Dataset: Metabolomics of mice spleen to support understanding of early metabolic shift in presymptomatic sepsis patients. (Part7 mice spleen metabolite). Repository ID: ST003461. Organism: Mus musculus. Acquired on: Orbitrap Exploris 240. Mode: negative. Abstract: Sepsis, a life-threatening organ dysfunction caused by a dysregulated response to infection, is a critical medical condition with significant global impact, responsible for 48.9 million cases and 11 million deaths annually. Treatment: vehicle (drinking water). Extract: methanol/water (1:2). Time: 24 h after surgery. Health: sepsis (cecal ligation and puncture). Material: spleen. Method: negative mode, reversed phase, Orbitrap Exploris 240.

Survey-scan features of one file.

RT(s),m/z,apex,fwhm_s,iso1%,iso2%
425,545.294,6.8e4,3,-,-
425,255.087,5.8e4,3,-,-
426,356.255,1.4e5,5,24,-
426,230.986,1.1e5,3,-,-
426,690.276,8.9e4,3,27,-
427,227.093,2.1e5,3,-,-
427,261.134,1.9e5,3,-,-
427,702.347,1.4e5,3,-,-
427,271.166,1.1e5,3,-,-
427,125.873,3.9e5,7,-,-
428,279.081,7.2e4,3,-,-
429,473.277,5.4e4,3,-,-
430,372.214,3.4e5,3,-,-
430,486.207,1.9e5,3,-,-
430,155.874,1.8e5,43,-,-
430,197.963,1.4e5,134,-,-
431,376.224,1.2e5,3,-,-
431,239.092,1.8e5,4,-,-
431,119.908,1.4e5,19,-,-
431,248.904,1.1e5,22,-,-
431,142.914,1.1e5,18,-,-
431,158.908,7.5e4,22,-,-
431,133.907,7.3e4,9,-,-
431,398.191,5.5e4,3,-,-
432,217.866,3.6e5,22,-,-
432,207.837,1.2e5,15,-,-
432,123.902,1.1e5,26,-,-
432,157.899,7.2e4,20,-,-
432,129.867,7.0e4,22,-,-
432,279.906,6.1e4,5,-,-
433,253.919,1.3e5,50,-,-
433,102.933,5.8e4,3,-,-
433,201.889,1.4e5,20,-,-
433,205.840,1.3e5,14,-,-
433,157.872,1.2e5,34,-,-
433,224.895,1.2e5,19,-,-
433,148.879,9.1e4,21,-,-
433,238.875,8.9e4,20,-,-
433,233.861,5.8e4,21,-,-
434,127.870,3.5e5,21,-,-
434,234.924,1.3e5,17,-,-
434,203.886,9.2e4,21,-,-
434,223.902,5.8e4,26,-,-
435,211.098,1.6e5,4,-,-
435,183.005,1.5e5,3,-,-
435,185.082,8.0e4,5,-,-
436,299.935,3.0e5,3,-,-
436,390.240,7.5e4,3,-,-
436,249.032,6.5e4,4,-,-
436,243.124,5.4e4,3,-,-
437,301.932,1.2e5,3,-,-
437,270.020,9.5e4,2,-,-
437,339.956,3.3e5,3,-,-
437,223.028,2.4e5,3,-,-
437,332.020,1.4e5,3,-,-
437,329.927,1.2e5,3,-,-
437,125.097,1.0e5,3,-,-
437,209.079,8.6e4,3,-,-
437,241.039,8.4e4,3,-,-
437,321.991,7.6e4,3,-,-
437,287.023,6.7e4,3,-,-
437,331.924,6.6e4,2,-,-
438,287.107,1.6e5,3,-,-
438,241.119,9.1e4,3,-,-
438,401.100,6.0e4,3,-,-
439,155.071,6.4e4,3,-,-
439,348.051,2.1e5,3,-,-
439,338.023,1.6e5,3,-,-
440,402.261,2.4e5,3,-,-
440,356.255,1.9e5,3,-,-
440,392.232,1.8e5,3,-,-
440,470.249,1.5e5,3,-,-
440,419.251,6.6e4,3,-,-
440,362.030,6.6e4,3,-,-
440,394.229,6.4e4,2,-,-
441,145.087,5.8e4,3,-,-
441,400.170,7.4e4,3,-,-
442,214.145,1.6e5,3,-,-
442,102.934,5.7e4,11,-,-
443,298.214,4.5e5,3,18,-
443,253.192,2.6e5,3,-,-
443,357.197,1.4e5,3,-,-
443,255.062,1.0e5,3,-,-
444,236.096,2.3e5,3,-,-
444,385.961,1.9e5,3,-,-
444,371.255,5.7e4,4,-,-
445,223.028,3.1e5,3,-,-
445,241.039,9.5e4,5,-,-
445,69.493,6.8e4,3,-,-
445,491.301,3.8e5,3,26,28
445,518.320,3.0e5,3,23,-
445,455.324,3.0e5,3,24,-
445,287.198,2.0e5,3,-,-
445,514.307,1.2e5,2,-,-
445,185.082,1.1e5,4,-,-
446,554.393,4.1e5,3,31,-
446,210.077,7.1e4,3,-,-
447,309.101,3.9e5,3,16,-
447,387.239,8.0e4,3,-,-
447,251.129,5.2e4,3,-,-
